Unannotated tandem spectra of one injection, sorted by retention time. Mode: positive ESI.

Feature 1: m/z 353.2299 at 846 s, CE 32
mz:80.9479 ab:6
mz:266.9847 ab:5
mz:353.2275 ab:100

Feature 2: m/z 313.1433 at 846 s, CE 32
mz:80.9483 ab:7
mz:91.0545 ab:36
mz:149.0234 ab:18
mz:265.0193 ab:6
mz:278.9435 ab:7
mz:281.0526 ab:20
mz:283.0299 ab:14
mz:296.9527 ab:10
mz:297.0461 ab:6
mz:299.0616 ab:100

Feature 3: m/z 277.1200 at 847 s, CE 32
mz:57.0705 ab:8
mz:72.9371 ab:13
mz:84.9595 ab:15
mz:179.1063 ab:17
mz:190.8737 ab:10
mz:208.8833 ab:24
mz:235.1691 ab:100
mz:248.9311 ab:7
mz:262.9299 ab:10
mz:277.1158 ab:12

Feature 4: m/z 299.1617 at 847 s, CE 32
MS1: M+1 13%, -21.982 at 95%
mz:84.9599 ab:84
mz:99.9351 ab:50
mz:253.8483 ab:72
mz:255.8613 ab:97
mz:270.8157 ab:53
mz:271.8605 ab:78
mz:282.2822 ab:100
mz:283.0467 ab:89
mz:285.0300 ab:92
mz:285.8621 ab:85

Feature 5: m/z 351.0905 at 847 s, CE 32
mz:84.9381 ab:5
mz:201.8669 ab:4
mz:202.8731 ab:30
mz:218.8680 ab:28
mz:220.8831 ab:27
mz:258.8657 ab:7
mz:274.9806 ab:8
mz:304.9399 ab:32
mz:322.9546 ab:38
mz:351.0914 ab:100

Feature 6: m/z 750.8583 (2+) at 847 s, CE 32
mz:107.9416 ab:18
mz:291.8074 ab:20
mz:439.9128 ab:46
mz:598.8931 ab:100
mz:757.8661 ab:20
mz:772.8318 ab:24
mz:1051.6471 ab:24
mz:1423.7119 ab:20

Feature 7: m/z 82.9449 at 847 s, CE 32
mz:55.0546 ab:91
mz:56.0498 ab:100

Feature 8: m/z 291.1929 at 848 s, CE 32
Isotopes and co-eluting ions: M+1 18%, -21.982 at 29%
mz:84.9602 ab:3
mz:176.0821 ab:3
mz:208.8874 ab:3
mz:218.8687 ab:12
mz:219.8746 ab:3
mz:220.8852 ab:4
mz:249.1857 ab:9
mz:263.0991 ab:4
mz:276.9457 ab:3
mz:291.1965 ab:100

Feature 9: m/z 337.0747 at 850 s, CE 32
mz:195.0991 ab:59
mz:202.8742 ab:69
mz:208.8832 ab:29
mz:209.1148 ab:97
mz:218.8681 ab:100
mz:220.8844 ab:57
mz:258.8668 ab:26
mz:290.9599 ab:53
mz:308.8977 ab:24
mz:308.9764 ab:23

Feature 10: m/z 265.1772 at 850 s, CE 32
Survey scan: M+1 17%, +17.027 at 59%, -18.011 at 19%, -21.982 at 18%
mz:84.9599 ab:55
mz:96.9368 ab:56
mz:146.9753 ab:79
mz:202.9857 ab:89
mz:208.8840 ab:64
mz:220.9968 ab:100
mz:224.8789 ab:51
mz:227.9523 ab:80
mz:232.9955 ab:54
mz:251.0093 ab:45

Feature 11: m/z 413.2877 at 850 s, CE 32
mz:80.9474 ab:20
mz:91.0535 ab:18
mz:171.0061 ab:19
mz:189.0154 ab:23
mz:301.1429 ab:100
mz:301.2162 ab:14
mz:367.0618 ab:17
mz:381.2982 ab:26

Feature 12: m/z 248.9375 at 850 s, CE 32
mz:133.0652 ab:5
mz:150.0678 ab:8
mz:161.0961 ab:100
mz:176.1196 ab:11
mz:188.9685 ab:5
mz:202.8958 ab:8
mz:220.9064 ab:9

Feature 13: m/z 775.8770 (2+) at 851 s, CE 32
mz:397.9058 ab:16
mz:439.9171 ab:73
mz:440.9156 ab:18
mz:584.9054 ab:17
mz:596.8950 ab:14
mz:598.8920 ab:100
mz:599.8995 ab:38
mz:600.8972 ab:17
mz:757.8651 ab:37
mz:758.8618 ab:15

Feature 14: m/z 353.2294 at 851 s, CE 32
mz:80.9480 ab:8
mz:243.0914 ab:10
mz:266.9798 ab:5
mz:302.7565 ab:7
mz:302.8239 ab:6
mz:324.9472 ab:6
mz:353.2331 ab:100

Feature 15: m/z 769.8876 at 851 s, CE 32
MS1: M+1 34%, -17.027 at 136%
mz:58.6290 ab:80
mz:75.2906 ab:73
mz:130.1007 ab:89
mz:440.2459 ab:100
mz:647.3513 ab:93

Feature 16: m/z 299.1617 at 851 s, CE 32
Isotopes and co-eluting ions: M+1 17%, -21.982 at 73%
mz:55.9210 ab:28
mz:80.9482 ab:41
mz:253.8468 ab:47
mz:255.8597 ab:58
mz:270.8164 ab:55
mz:271.8609 ab:58
mz:281.0518 ab:39
mz:285.0308 ab:100

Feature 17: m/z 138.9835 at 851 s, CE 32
mz:71.8626 ab:100
mz:76.4007 ab:96

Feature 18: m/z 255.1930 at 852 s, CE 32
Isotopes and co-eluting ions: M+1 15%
mz:84.9598 ab:10
mz:164.9889 ab:2
mz:195.0002 ab:3
mz:196.9572 ab:2
mz:208.9779 ab:5
mz:213.0104 ab:5
mz:222.9949 ab:6
mz:226.9851 ab:3
mz:241.0048 ab:5
mz:255.1933 ab:100

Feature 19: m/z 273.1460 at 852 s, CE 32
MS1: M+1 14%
mz:51.9406 ab:5
mz:67.9352 ab:6
mz:185.0575 ab:100
mz:201.8650 ab:6
mz:202.8734 ab:10
mz:203.0682 ab:6
mz:212.9735 ab:7
mz:218.8679 ab:14
mz:219.8750 ab:8
mz:220.8845 ab:22

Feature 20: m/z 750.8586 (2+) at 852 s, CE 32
mz:129.6511 ab:14
mz:439.9147 ab:54
mz:596.8835 ab:32
mz:598.8937 ab:100
mz:599.8893 ab:36

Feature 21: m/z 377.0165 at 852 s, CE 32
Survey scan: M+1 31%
mz:80.9481 ab:48
mz:151.9143 ab:44
mz:254.2861 ab:65
mz:278.9411 ab:51
mz:296.9480 ab:57
mz:337.4124 ab:58
mz:348.4236 ab:46
mz:349.4112 ab:100

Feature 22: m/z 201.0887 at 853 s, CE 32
mz:56.9651 ab:10
mz:84.9598 ab:28
mz:100.9912 ab:13
mz:106.9437 ab:20
mz:108.9594 ab:37
mz:136.9541 ab:20
mz:154.9649 ab:37
mz:155.0381 ab:27
mz:173.0487 ab:100
mz:191.0591 ab:20

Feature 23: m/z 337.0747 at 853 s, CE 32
mz:181.0838 ab:7
mz:202.8721 ab:10
mz:208.8849 ab:5
mz:218.8687 ab:18
mz:220.8848 ab:11
mz:290.9669 ab:7
mz:308.8983 ab:4
mz:308.9711 ab:6
mz:318.2145 ab:5
mz:337.0755 ab:100

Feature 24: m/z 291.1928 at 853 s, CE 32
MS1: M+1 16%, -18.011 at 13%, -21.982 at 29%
mz:84.9600 ab:22
mz:176.0817 ab:19
mz:193.1224 ab:20
mz:202.8751 ab:21
mz:208.8837 ab:30
mz:218.8667 ab:100
mz:219.8738 ab:21
mz:220.8859 ab:50
mz:249.1862 ab:68
mz:276.9450 ab:27

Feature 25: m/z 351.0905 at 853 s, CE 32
mz:202.8732 ab:25
mz:218.8684 ab:28
mz:220.8831 ab:26
mz:230.8696 ab:5
mz:274.9778 ab:10
mz:304.9423 ab:26
mz:322.9565 ab:33
mz:333.1801 ab:5
mz:337.1285 ab:7
mz:351.0901 ab:100

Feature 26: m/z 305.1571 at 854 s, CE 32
mz:67.9350 ab:12
mz:201.8652 ab:15
mz:202.8733 ab:42
mz:203.8811 ab:12
mz:218.8683 ab:56
mz:219.8743 ab:16
mz:220.8836 ab:61
mz:234.8982 ab:11
mz:290.9620 ab:18
mz:305.1602 ab:100

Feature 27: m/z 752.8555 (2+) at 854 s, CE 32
mz:297.8197 ab:10
mz:380.7420 ab:11
mz:397.9072 ab:10
mz:439.9181 ab:64
mz:440.9192 ab:14
mz:453.9245 ab:12
mz:598.8913 ab:100
mz:599.8901 ab:33
mz:600.8942 ab:15
mz:757.8654 ab:14

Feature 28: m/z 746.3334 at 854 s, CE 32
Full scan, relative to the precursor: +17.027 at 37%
mz:55.5752 ab:74
mz:70.9517 ab:67
mz:80.9487 ab:98
mz:88.3104 ab:79
mz:302.8152 ab:100

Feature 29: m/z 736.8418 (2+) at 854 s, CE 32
mz:190.8726 ab:21
mz:405.8794 ab:24
mz:437.9146 ab:26
mz:439.9163 ab:92
mz:440.9106 ab:32
mz:598.8904 ab:100
mz:599.8848 ab:48
mz:1035.3347 ab:29

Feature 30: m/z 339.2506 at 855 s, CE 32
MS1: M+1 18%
mz:202.8728 ab:1
mz:339.2505 ab:100

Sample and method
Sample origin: Homo sapiens
Mass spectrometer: Thermo Q Exactive HF-X Orbitrap
Preparation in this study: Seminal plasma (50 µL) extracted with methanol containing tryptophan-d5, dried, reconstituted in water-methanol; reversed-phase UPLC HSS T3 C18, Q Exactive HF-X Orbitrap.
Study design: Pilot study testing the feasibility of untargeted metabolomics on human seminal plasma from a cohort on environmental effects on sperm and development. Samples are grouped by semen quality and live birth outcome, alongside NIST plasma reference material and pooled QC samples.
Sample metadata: clinical group: normal semen quality; material: seminal plasma; birth outcome: Not-live birth
Dataset: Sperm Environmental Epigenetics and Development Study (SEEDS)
